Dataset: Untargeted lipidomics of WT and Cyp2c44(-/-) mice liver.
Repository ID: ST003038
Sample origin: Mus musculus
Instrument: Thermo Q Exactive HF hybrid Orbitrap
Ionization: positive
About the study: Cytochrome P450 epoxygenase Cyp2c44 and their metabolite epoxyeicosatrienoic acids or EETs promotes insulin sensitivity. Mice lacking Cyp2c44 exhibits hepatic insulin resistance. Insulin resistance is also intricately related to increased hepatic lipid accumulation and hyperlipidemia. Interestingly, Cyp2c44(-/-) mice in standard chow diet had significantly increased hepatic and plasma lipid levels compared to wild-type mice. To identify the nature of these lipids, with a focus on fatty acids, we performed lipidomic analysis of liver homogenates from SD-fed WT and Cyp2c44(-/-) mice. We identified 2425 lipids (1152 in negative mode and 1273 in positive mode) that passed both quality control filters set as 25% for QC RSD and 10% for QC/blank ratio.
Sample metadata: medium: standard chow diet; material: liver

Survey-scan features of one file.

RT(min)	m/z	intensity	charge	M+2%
9.44	924.7716	1.2e6	-	-
9.44	895.7431	9.5e5	-	-
9.45	804.6849	4.1e6	1	-
9.45	654.6038	3.1e6	1	-
9.45	964.7390	3.1e6	1	-
9.45	383.3305	2.0e6	-	-
9.45	1023.8115	1.9e6	1	-
9.45	680.6203	1.5e6	1	-
9.45	1438.9691	1.4e6	1	-
9.45	1049.8277	1.3e6	1	-
9.45	1477.3467	1.2e6	1	-
9.45	923.7711	1.1e6	-	-
9.47	1054.2982	9.0e6	1	92
9.47	1040.7702	6.1e6	1	-
9.47	862.6941	4.8e6	1	-
9.47	1501.3916	1.7e6	1	-
9.47	807.5768	1.6e6	-	-
9.47	778.8026	1.4e6	1	-
9.47	1500.3886	1.0e6	-	-
9.48	990.7557	1.0e7	1	-
9.48	914.7252	8.1e6	1	-
9.48	651.6488	7.4e6	1	-
9.48	812.6781	7.4e6	1	26
9.48	872.7092	6.1e6	1	-
9.48	934.8066	5.2e6	1	15
9.48	962.7806	4.5e6	1	-
9.48	202.2162	4.0e6	1	-
9.48	1258.2340	2.9e6	1	79
9.48	810.6641	2.7e6	1	-
9.48	881.7622	2.5e6	1	-
9.48	909.7933	2.3e6	1	-
9.48	958.8056	2.1e6	1	-
9.48	836.6790	2.1e6	-	-
9.48	448.3497	1.9e6	-	-
9.48	283.2056	1.8e6	1	-
9.48	900.7694	1.6e6	1	-
9.48	960.8209	1.6e6	1	-
9.48	982.8056	1.4e6	1	-
9.48	730.6128	1.1e6	-	-
9.49	1491.0029	1.1e7	1	-
9.49	662.6456	1.0e7	1	12
9.49	846.6954	9.1e6	1	-
9.49	855.7453	7.2e6	1	19
9.49	888.7105	7.2e6	1	-
9.49	864.7662	6.7e6	1	24
9.49	760.6464	6.3e6	1	-
9.49	786.6620	5.1e6	-	-
9.49	748.7924	4.6e6	1	-
9.49	828.6523	4.2e6	1	-
9.49	964.7950	4.1e6	1	-
9.49	798.6626	3.6e6	1	-
9.49	696.6152	3.2e6	-	-
9.49	748.6462	2.5e6	1	-
9.49	764.5254	2.5e6	-	-
9.49	557.4565	2.4e6	1	-
9.49	871.7400	1.9e6	-	-
9.49	942.8078	1.9e6	1	-
9.49	874.7567	1.8e6	1	-
9.49	698.6098	1.4e6	1	-
9.49	902.7268	1.3e6	-	-
9.49	999.8078	1.3e6	1	-
9.49	555.4401	1.2e6	1	-
9.49	951.7997	1.2e6	1	-
9.49	577.5196	1.1e6	-	-
9.49	824.6794	1.1e6	-	-
9.49	1453.9892	1.1e6	-	-
9.50	720.6509	2.6e6	1	-
9.50	1042.7812	1.9e6	1	-
9.50	573.4514	1.7e6	-	-
9.50	1415.9761	1.6e6	-	-
9.50	573.4877	1.2e6	-	-
9.50	671.5760	1.0e6	1	-
9.50	1423.9624	9.8e5	1	-
9.52	497.4709	4.6e6	1	-
9.52	678.6402	3.2e6	-	-
9.52	1130.8495	1.0e6	-	-
9.53	843.7329	8.0e6	1	15
9.53	642.6039	6.3e6	1	12
9.53	1449.9753	5.2e6	1	-
9.53	1128.3146	2.6e6	1	67
9.53	1016.7700	2.0e6	1	-
9.53	270.1456	1.9e6	-	-
9.54	201.1634	9.1e6	1	37
9.54	227.1792	4.3e6	-	-
9.54	626.6090	3.2e6	1	-
9.54	214.1716	2.2e6	-	-
9.54	793.6877	2.2e6	1	25
9.54	682.6138	1.3e6	1	-
9.54	200.1510	1.3e6	-	-
9.54	241.1942	1.0e6	-	-
9.56	736.6463	9.4e6	1	11
9.56	270.3243	5.3e6	-	-
9.56	268.1348	5.2e6	-	-
9.56	369.3512	4.3e6	1	-
9.56	367.3357	2.6e6	1	-
9.56	203.4109	2.0e6	-	-
9.56	652.6242	1.8e6	1	-
9.56	710.6303	1.6e6	1	-
9.56	676.6619	1.3e6	-	-
9.56	806.6899	1.3e6	-	-
9.56	271.3340	1.2e6	-	-
9.58	1493.0188	8.9e6	1	-
9.58	915.7852	8.2e6	-	-
9.58	863.7559	2.5e6	-	-
9.58	855.6881	1.5e6	-	-
9.58	1517.0200	1.4e6	-	-
9.58	872.7418	1.3e6	-	-
9.58	860.8806	1.3e6	1	-
9.58	203.4169	1.3e6	-	-
9.59	762.6619	9.6e6	1	-
9.59	663.5720	6.3e6	1	-
9.59	980.7698	3.7e6	1	-
9.59	910.7511	3.5e6	1	-
9.59	774.6623	2.7e6	1	-
9.59	295.2269	2.7e6	-	-
9.59	894.8025	1.4e6	1	-
9.59	1519.0280	1.3e6	1	-
9.59	430.3755	1.2e6	-	-
9.59	832.7073	1.1e6	1	-
9.59	858.7222	1.0e6	1	-
9.59	800.6768	1.0e6	-	-
9.59	944.8193	1.0e6	1	-
9.59	902.7843	9.7e5	-	-
9.59	844.6763	9.5e5	-	-
9.61	1202.3342	4.9e6	1	109
9.61	918.8099	4.6e6	1	-
9.61	1018.7855	3.1e6	1	-
9.61	539.4453	2.8e6	1	-
9.61	1575.3611	2.6e6	1	79
9.61	1526.3465	2.0e6	-	-
9.61	383.3306	1.8e6	-	-
9.61	884.7372	1.7e6	1	-
9.61	1499.3268	1.4e6	-	-
9.61	967.8153	1.4e6	-	-
9.61	928.7405	1.3e6	1	-
9.61	820.8492	1.2e6	-	-
9.61	235.6844	1.1e6	-	-
9.61	646.5535	1.0e6	-	-
9.63	1443.0028	8.2e6	1	46
9.63	285.2211	7.7e6	-	-
9.63	1451.9913	4.6e6	1	44
9.63	750.6618	3.3e6	1	12
9.63	852.7096	2.2e6	-	-
9.63	257.2263	1.1e6	-	-
9.64	601.5189	6.2e6	1	12
9.64	878.7255	5.0e6	1	-
9.64	874.7267	3.9e6	1	-
9.64	724.6460	2.8e6	1	-
9.64	646.6504	2.6e6	1	-
9.64	790.8391	2.4e6	1	-
9.64	826.6961	1.7e6	1	-
9.64	627.5364	1.3e6	1	-
9.65	203.1792	5.8e6	1	-
9.65	930.7553	5.7e6	1	-
9.65	954.7550	3.8e6	1	-
9.65	838.7316	1.5e6	1	-
9.65	722.6659	1.4e6	1	-
9.67	1020.8011	1.0e7	1	-
9.67	267.2106	6.4e6	1	-
9.67	610.6142	4.8e6	1	-
9.67	904.7413	4.8e6	1	-
9.67	828.7097	3.9e6	1	-
9.67	696.6502	2.9e6	1	-
9.67	776.6782	2.3e6	1	-
9.67	680.6555	1.3e6	-	-
9.67	1521.0489	1.0e6	1	-
9.68	1277.3513	8.0e6	1	73
9.68	1276.3515	5.6e6	-	-
9.68	942.8063	4.2e6	1	-
9.68	429.3722	3.8e6	-	-
9.68	654.6397	2.0e6	1	-
9.68	229.6918	2.0e6	-	-
9.68	790.5382	1.5e6	-	-
9.68	853.7120	1.5e6	-	-
9.68	229.9426	1.3e6	-	-
9.68	497.4701	1.2e6	-	-
9.68	1457.0214	1.1e6	-	-
9.68	223.1808	1.0e6	-	-
9.68	567.4769	1.0e6	1	-
9.70	738.6610	5.8e6	1	-
9.70	864.7672	4.5e6	1	33
9.70	764.5237	4.4e6	1	-
9.70	802.6929	3.1e6	1	-
9.70	229.6844	2.7e6	-	-
9.70	834.7193	2.5e6	1	-
9.70	902.9306	2.4e6	1	-
9.70	229.9353	1.8e6	-	-
9.70	808.7008	1.7e6	-	-
9.70	920.8200	1.7e6	-	-
9.70	888.9134	1.5e6	1	-
9.70	636.6651	1.3e6	-	-
9.70	378.2117	1.0e6	-	-
9.72	912.7672	6.7e6	1	-
9.72	854.7257	5.6e6	1	-
9.72	860.7371	4.1e6	1	-
9.72	236.1881	3.8e6	-	-
9.72	236.1957	2.6e6	-	-
9.72	982.7825	2.6e6	1	-
9.72	236.4389	2.6e6	-	-
9.72	894.6727	2.0e6	-	-
9.72	236.4466	1.8e6	-	-
9.72	945.6857	1.4e6	-	-
9.72	793.7003	1.4e6	-	-
9.72	960.9694	1.3e6	1	-
9.72	904.7993	9.7e5	1	-
9.73	1351.3697	6.5e6	1	86
9.73	956.7696	4.5e6	1	-
9.73	553.4957	2.6e6	-	-
9.73	213.1634	2.0e6	-	-
9.73	201.1633	1.7e6	-	-
9.73	678.6766	1.7e6	-	-
9.73	367.3358	1.4e6	-	-
9.73	242.1881	1.1e6	-	-
9.75	1498.0535	5.8e6	1	-
9.75	1445.0176	4.5e6	1	40
9.75	217.1875	1.2e6	-	-
9.75	766.5382	1.1e6	-	-
9.75	217.4317	1.0e6	-	-
9.77	285.2210	9.6e6	1	-
9.77	804.7095	7.2e6	1	15
9.77	1022.8158	4.8e6	1	36
9.77	778.6931	4.8e6	1	-
9.77	832.8867	3.6e6	1	-
9.77	958.7827	3.3e6	1	-
9.77	217.1808	1.8e6	-	-
9.77	752.6753	1.3e6	-	-
9.77	257.2261	1.1e6	-	-
9.77	297.2425	9.6e5	-	-
9.79	893.8015	6.7e6	-	-
9.79	203.1791	5.7e6	-	-
9.79	918.8089	5.1e6	1	-
9.79	682.6137	1.9e6	-	-
9.79	569.4930	1.7e6	-	-
9.79	984.7989	1.1e6	1	-
9.80	1425.3883	6.5e6	1	-
9.80	1424.3898	4.2e6	-	-
9.80	223.6845	3.5e6	-	-
9.80	223.6915	2.4e6	-	-
9.80	223.9353	2.2e6	-	-
9.80	792.5530	2.1e6	1	-
9.80	944.9709	2.0e6	-	-
9.80	930.9620	1.8e6	1	-
9.80	223.9424	1.7e6	-	-
9.80	1311.0627	1.6e6	1	-
9.80	362.2167	1.1e6	-	-
9.80	570.4961	1.0e6	-	-
9.80	1337.0794	9.7e5	1	-
9.82	766.6936	4.6e6	1	-
9.82	862.7549	2.8e6	1	-
9.82	303.2316	2.7e6	-	-
9.82	821.7318	2.6e6	-	-
9.82	871.8590	2.3e6	-	-
9.82	871.8389	2.0e6	-	-
9.82	211.1807	1.5e6	-	-
9.82	211.1871	1.1e6	-	-
9.83	236.6918	2.3e6	-	-
9.83	236.9428	1.6e6	-	-
9.83	236.6995	1.6e6	-	-
9.83	752.6315	1.5e6	-	-
9.83	236.9503	1.2e6	-	-
9.83	1448.0329	1.0e6	1	-
9.84	230.1883	6.6e6	-	-
9.84	230.1956	4.7e6	-	-
9.84	230.4391	4.4e6	-	-
9.84	230.4464	3.0e6	-	-
9.84	1500.4049	2.9e6	-	-
9.84	927.7274	2.4e6	-	-
9.84	920.2572	2.1e6	3	-
9.84	928.7451	1.7e6	-	-
9.84	921.2566	1.1e6	-	-
9.86	217.6847	3.9e6	-	-
9.86	889.7729	2.9e6	-	-
9.86	217.6915	2.9e6	-	-
9.86	217.9355	2.5e6	-	-
9.86	768.5539	2.0e6	1	-
9.86	638.6443	1.9e6	-	-
9.86	217.9422	1.9e6	-	-
9.86	1498.4058	1.8e6	-	-
9.88	1025.8354	1.7e6	-	-
9.88	1023.8856	1.3e6	-	-
9.88	1050.9069	1.3e6	-	-
9.88	896.2787	1.1e6	-	-
9.90	806.7253	8.2e6	1	-
9.90	224.1883	5.4e6	-	-
9.90	230.6916	5.0e6	-	-
9.90	224.1953	3.6e6	-	-
9.90	224.4392	3.5e6	-	-
9.90	960.7995	3.4e6	1	-
9.90	230.6990	3.2e6	-	-
9.90	230.9429	3.2e6	-	-
9.90	224.4463	2.4e6	-	-
9.90	230.9502	2.2e6	-	-
9.90	1313.0802	1.9e6	1	-
9.90	780.7061	1.8e6	-	-
9.90	915.8409	1.8e6	-	-
9.90	929.8101	1.7e6	-	-
9.90	237.1955	1.1e6	-	-
9.90	1319.0690	1.1e6	1	-
9.91	779.6944	1.2e6	-	-
9.93	224.6920	4.9e6	-	-
9.93	224.6991	3.1e6	-	-
9.93	224.9430	2.7e6	-	-
9.93	898.2914	1.9e6	-	-
9.93	932.8468	1.8e6	1	-
9.93	224.9502	1.7e6	-	-
9.93	881.7576	1.2e6	-	-
9.94	211.6847	2.0e6	-	-
9.94	211.6911	1.3e6	-	-
9.94	211.9357	1.1e6	-	-
9.96	794.7255	6.8e6	1	19
9.96	218.4394	6.2e6	-	-
9.96	879.1939	3.7e6	-	-
9.96	880.2092	2.3e6	-	-
9.96	873.3038	2.0e6	-	-
9.96	1077.9325	1.6e6	-	-
9.96	874.2686	1.6e6	-	-
9.96	599.5030	1.2e6	-	-
9.98	218.1887	1.0e7	-	-
9.98	1025.8982	8.9e6	1	25
9.98	218.1955	6.8e6	-	-
9.98	1051.9149	5.6e6	1	-
9.98	218.4463	4.1e6	-	-
9.98	823.7484	2.1e6	-	-
9.98	877.7824	1.5e6	-	-
9.98	855.7466	1.5e6	-	-
9.99	207.1740	1.5e6	-	-
10.01	808.7409	5.6e6	1	-
10.01	1295.0711	4.3e6	1	65
10.01	962.8155	4.3e6	1	-
10.01	231.1958	3.8e6	-	-
10.01	231.4468	2.4e6	-	-
10.01	231.2032	2.4e6	-	-
10.01	1321.0876	2.0e6	-	-
10.01	231.4541	1.6e6	-	-
10.03	1039.9151	2.9e6	-	-
10.03	1002.8480	2.7e6	1	-
10.03	884.8435	2.5e6	-	-
10.03	960.8739	1.8e6	-	-
10.04	225.1959	4.9e6	-	-
10.04	225.2031	3.2e6	-	-
10.04	225.4469	2.9e6	-	-
10.06	601.5179	2.5e6	-	-
10.06	868.3763	2.5e6	-	-
10.06	874.3274	2.5e6	-	-
10.06	881.2707	2.3e6	1	-
10.06	869.3678	1.6e6	-	-
10.08	1079.9424	3.7e6	1	-
10.08	857.7600	1.8e6	-	-
10.09	218.6994	8.0e6	-	-
10.09	218.9433	7.1e6	-	-
10.09	218.9501	5.0e6	-	-
10.09	829.7998	4.9e6	1	12
10.09	575.5026	4.0e6	1	-
10.09	212.1887	3.0e6	-	-
10.09	212.1952	2.3e6	-	-
10.09	876.2702	2.0e6	1	-
10.09	212.4395	1.6e6	-	-
10.09	602.5233	1.6e6	-	-
10.09	212.4460	1.2e6	-	-
10.09	774.7325	1.0e6	-	-
10.11	796.7417	5.8e6	1	-
10.11	1297.0840	2.9e6	1	-
10.11	1323.0978	1.1e6	-	-
10.13	978.8468	1.0e7	1	-
10.13	886.8602	6.6e6	1	-
10.13	964.8298	2.5e6	-	-
10.13	912.8774	2.0e6	1	-
10.13	231.7073	1.2e6	-	-
10.13	959.0248	9.7e5	-	-
10.14	860.8462	6.5e6	1	-
10.14	940.8284	4.6e6	1	-
10.14	1004.8663	4.2e6	1	-
10.14	1067.9422	3.2e6	1	-
10.14	858.7938	1.8e6	-	-
10.14	231.7000	1.8e6	-	-
10.14	966.8479	1.5e6	1	-
10.14	231.9509	1.2e6	-	-
10.14	232.2034	1.1e6	-	-
10.16	225.9507	2.5e6	-	-
10.16	778.7630	2.2e6	1	-
10.16	225.9579	1.7e6	-	-
10.16	909.5829	1.2e6	-	-
10.17	603.5334	4.6e6	1	10
10.17	906.8288	4.6e6	-	-
10.17	225.6999	4.0e6	-	-
10.17	225.7070	2.5e6	-	-
10.17	871.3900	1.9e6	-	-
10.17	884.2924	1.8e6	-	-
10.17	881.8142	1.5e6	-	-
10.17	1053.8006	1.2e6	-	-
10.19	219.1964	1.0e7	-	-
10.19	577.5178	7.4e6	1	9
10.19	219.2033	7.4e6	-	-
10.19	219.4471	6.0e6	-	-
10.19	1081.9622	4.5e6	1	-
10.19	219.4540	4.3e6	-	-
10.19	1549.3809	2.3e6	1	70
10.19	300.9850	1.1e6	-	-
10.21	212.6926	3.0e6	2	-
10.21	212.6990	2.3e6	-	-
